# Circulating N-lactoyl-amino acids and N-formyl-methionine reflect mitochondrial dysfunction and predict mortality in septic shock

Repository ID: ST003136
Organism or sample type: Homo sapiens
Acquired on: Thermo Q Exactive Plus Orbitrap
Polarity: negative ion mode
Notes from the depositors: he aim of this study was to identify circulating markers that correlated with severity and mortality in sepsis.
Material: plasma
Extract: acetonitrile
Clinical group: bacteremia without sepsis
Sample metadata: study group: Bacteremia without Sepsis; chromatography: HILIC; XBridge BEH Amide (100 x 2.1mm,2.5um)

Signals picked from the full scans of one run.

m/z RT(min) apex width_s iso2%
275.970 2.21 9.6e4 8 -
390.979 2.21 3.3e4 11 -
833.519 2.21 3.1e4 13 -
179.930 2.21 2.9e4 7 -
626.346 2.23 1.7e5 28 -
194.057 2.23 1.1e5 12 -
135.045 2.23 1.1e5 19 -
273.972 2.23 1.0e5 10 -
508.339 2.23 6.4e4 25 -
388.981 2.23 3.4e4 8 -
602.347 2.25 7.8e5 29 -
565.363 2.25 4.6e5 29 6
604.363 2.25 3.9e5 29 8
585.331 2.25 1.5e5 28 -
318.017 2.25 9.1e4 6 -
539.337 2.25 8.1e4 24 -
253.083 2.25 7.1e4 10 -
115.015 2.25 4.9e4 12 -
433.236 2.25 3.6e4 10 -
152.048 2.25 3.5e4 11 -
107.025 2.25 2.9e4 46 -
73.030 2.26 6.2e5 71 -
111.020 2.26 4.0e5 12 -
563.347 2.26 3.4e5 30 -
510.253 2.26 2.1e5 35 -
568.362 2.26 1.7e5 28 -
554.365 2.26 1.4e5 14 -
321.003 2.26 1.2e5 8 -
319.005 2.26 1.1e5 8 -
444.037 2.26 8.6e4 16 -
91.056 2.26 7.9e4 16 -
316.019 2.26 7.6e4 6 -
506.324 2.26 5.2e4 29 -
577.335 2.26 4.7e4 32 -
279.035 2.26 4.5e4 7 -
435.252 2.26 3.9e4 31 -
200.031 2.28 5.2e5 10 -
156.041 2.28 4.3e5 12 -
134.895 2.28 3.8e5 8 -
136.892 2.28 1.3e5 7 -
106.044 2.28 1.3e5 18 -
406.022 2.28 1.0e5 11 -
124.040 2.28 9.7e4 20 -
105.038 2.28 9.4e4 20 -
600.331 2.28 8.7e4 22 -
379.003 2.28 8.5e4 10 -
194.997 2.28 8.3e4 17 -
187.028 2.28 5.9e4 11 -
135.895 2.28 5.3e4 7 -
207.051 2.28 4.3e4 32 -
281.033 2.28 4.3e4 7 -
96.021 2.28 4.1e4 23 -
179.046 2.28 3.7e4 11 -
106.047 2.28 3.4e4 16 -
118.005 2.28 3.0e4 47 -
199.134 2.28 2.9e4 13 -
167.083 2.30 1.4e5 18 -
297.066 2.30 6.1e4 14 -
178.815 2.30 4.5e4 8 -
173.036 2.30 4.2e4 22 -
620.357 2.30 3.8e4 13 -
146.987 2.30 3.8e4 26 -
225.052 2.30 3.2e4 5 -
157.098 2.30 3.1e4 10 -
165.042 2.32 3.0e5 12 -
562.334 2.32 1.6e5 25 -
576.331 2.32 1.5e5 26 -
255.621 2.32 1.4e5 24 -
596.358 2.32 9.3e4 14 -
636.350 2.32 4.7e4 24 -
687.060 2.32 3.5e4 7 -
218.046 2.32 3.3e4 18 -
524.278 2.34 7.3e5 24 -
556.326 2.34 4.9e5 32 -
501.282 2.34 4.1e5 24 -
552.331 2.34 3.7e5 28 -
199.109 2.34 3.4e5 12 -
540.331 2.34 2.0e5 28 -
580.325 2.34 1.6e5 31 -
526.294 2.34 1.6e5 23 -
174.043 2.34 1.5e5 27 -
259.130 2.34 1.1e5 12 -
198.114 2.34 5.5e4 22 -
564.331 2.34 4.9e4 28 -
566.385 2.34 4.4e4 28 -
320.085 2.34 3.2e4 10 -
166.993 2.34 3.1e4 24 -
313.079 2.34 3.1e4 46 -
267.124 2.36 6.2e5 27 -
198.085 2.36 1.2e5 18 -
235.086 2.36 5.9e4 13 -
183.027 2.36 5.7e4 16 -
227.060 2.36 5.2e4 7 -
323.020 2.36 4.3e4 13 -
183.139 2.36 4.1e4 35 -
120.057 2.36 3.9e4 49 -
125.900 2.36 3.0e4 18 -
480.310 2.38 8.2e5 25 5
129.019 2.38 4.8e5 17 -
174.056 2.38 2.5e5 21 -
